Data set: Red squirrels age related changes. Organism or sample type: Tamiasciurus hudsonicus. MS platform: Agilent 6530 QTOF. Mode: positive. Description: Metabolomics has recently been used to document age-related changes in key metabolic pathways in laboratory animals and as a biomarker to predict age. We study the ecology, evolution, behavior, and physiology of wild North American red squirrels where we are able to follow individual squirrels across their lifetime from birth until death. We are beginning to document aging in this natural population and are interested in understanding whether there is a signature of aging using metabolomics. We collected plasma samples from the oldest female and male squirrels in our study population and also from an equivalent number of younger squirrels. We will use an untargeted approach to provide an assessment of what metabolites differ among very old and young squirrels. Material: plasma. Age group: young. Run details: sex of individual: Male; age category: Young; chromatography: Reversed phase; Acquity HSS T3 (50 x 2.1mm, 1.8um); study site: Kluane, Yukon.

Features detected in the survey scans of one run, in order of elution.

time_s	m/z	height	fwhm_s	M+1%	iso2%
36	452.751	4.2e3	2	-	-
36	448.757	4.1e3	2	-	-
36	568.667	3.5e3	2	-	-
36	578.700	3.5e3	2	-	-
36	210.887	3.3e3	3	-	-
36	634.660	3.3e3	2	-	-
36	574.701	2.8e3	2	-	-
36	382.767	6.5e3	2	-	-
36	322.811	5.2e3	2	-	-
36	324.809	5.2e3	2	-	-
36	440.726	5.2e3	2	-	-
36	566.671	3.6e3	2	-	-
36	326.805	3.1e3	2	-	-
36	268.847	3.1e3	2	-	-
37	780.443	4.3e3	2	-	-
37	844.586	4.2e3	2	-	-
37	846.585	4.1e3	3	-	-
37	786.626	2.6e3	4	-	-
37	906.542	2.5e3	2	-	-
38	220.045	8.0e3	3	-	-
38	102.037	4.5e3	3	-	-
38	59.058	4.0e3	3	-	-
39	223.071	1.4e4	2	-	-
39	241.082	7.2e3	2	-	-
39	114.047	4.9e3	3	-	-
39	325.094	3.7e3	2	-	-
39	166.033	2.6e3	3	-	-
39	181.010	1.5e4	2	-	-
39	150.057	1.3e4	3	-	-
39	318.046	3.7e3	4	-	-
39	183.065	2.7e3	2	-	-
40	90.038	1.2e4	3	-	-
40	129.047	3.1e3	2	-	-
41	460.200	3.4e3	2	-	-
42	152.066	8.7e3	3	-	-
42	219.029	7.2e3	6	-	-
42	184.058	5.7e3	4	-	-
42	404.172	4.9e3	3	-	-
42	74.023	3.9e3	4	-	-
42	207.166	2.3e3	4	-	-
42	151.142	9.7e3	3	-	-
42	237.178	4.9e3	3	-	-
42	194.152	2.8e3	3	-	-
42	301.108	2.7e3	2	-	-
43	249.154	1.2e4	5	14	-
43	76.075	6.5e3	4	-	-
43	254.106	6.1e3	3	-	-
43	191.034	5.6e3	6	-	-
43	114.065	2.6e3	13	-	-
43	272.049	2.4e3	4	-	-
43	190.991	1.3e4	3	-	-
43	119.015	7.0e3	4	-	-
43	212.974	3.4e3	4	-	-
43	178.119	3.0e3	4	-	-
43	190.943	2.7e3	4	-	-
43	73.028	2.4e3	3	-	-
44	95.009	2.7e3	5	-	-
44	130.049	6.6e3	5	-	-
44	318.969	3.1e3	4	-	-
45	258.979	3.0e3	4	-	-
45	236.997	9.8e3	4	-	-
46	148.980	2.7e3	6	-	-
47	171.027	3.7e3	4	-	-
48	125.986	3.2e3	6	-	-
48	157.010	2.7e3	6	-	-
50	113.035	2.4e3	8	-	-
51	146.044	8.1e3	5	-	-
51	128.034	6.6e3	6	-	-
51	308.103	4.7e3	5	-	-
51	219.024	4.2e3	4	-	-
51	174.087	3.8e3	10	-	-
51	170.078	3.6e3	9	-	-
52	142.121	7.0e3	5	-	-
52	149.099	3.3e3	14	-	-
52	113.030	5.2e3	5	-	-
52	63.045	3.2e3	10	-	-
53	162.055	6.1e3	4	-	-
53	55.055	1.5e4	5	-	-
53	254.122	8.9e3	5	-	-
53	219.097	4.7e3	6	17	-
53	166.084	2.4e3	4	-	-
54	155.042	6.3e3	7	-	-
54	138.048	5.4e3	9	-	-
54	115.050	3.2e3	8	-	-
54	128.067	2.9e3	19	-	-
54	217.070	3.3e3	6	-	-
55	184.062	4.2e3	3	-	-
55	84.045	9.7e3	5	-	-
55	174.033	3.3e3	3	-	-
56	74.024	4.7e3	6	-	-
56	139.050	1.5e4	5	-	-
56	267.060	6.5e3	9	-	-
56	189.122	4.3e3	6	-	-
56	303.228	3.4e3	5	19	-
57	245.077	4.1e3	9	-	-
57	144.065	4.8e3	6	-	-
57	266.121	2.4e3	7	-	-
58	175.001	1.1e4	15	-	-
58	184.066	9.9e3	3	-	-
58	226.052	3.8e3	4	-	-
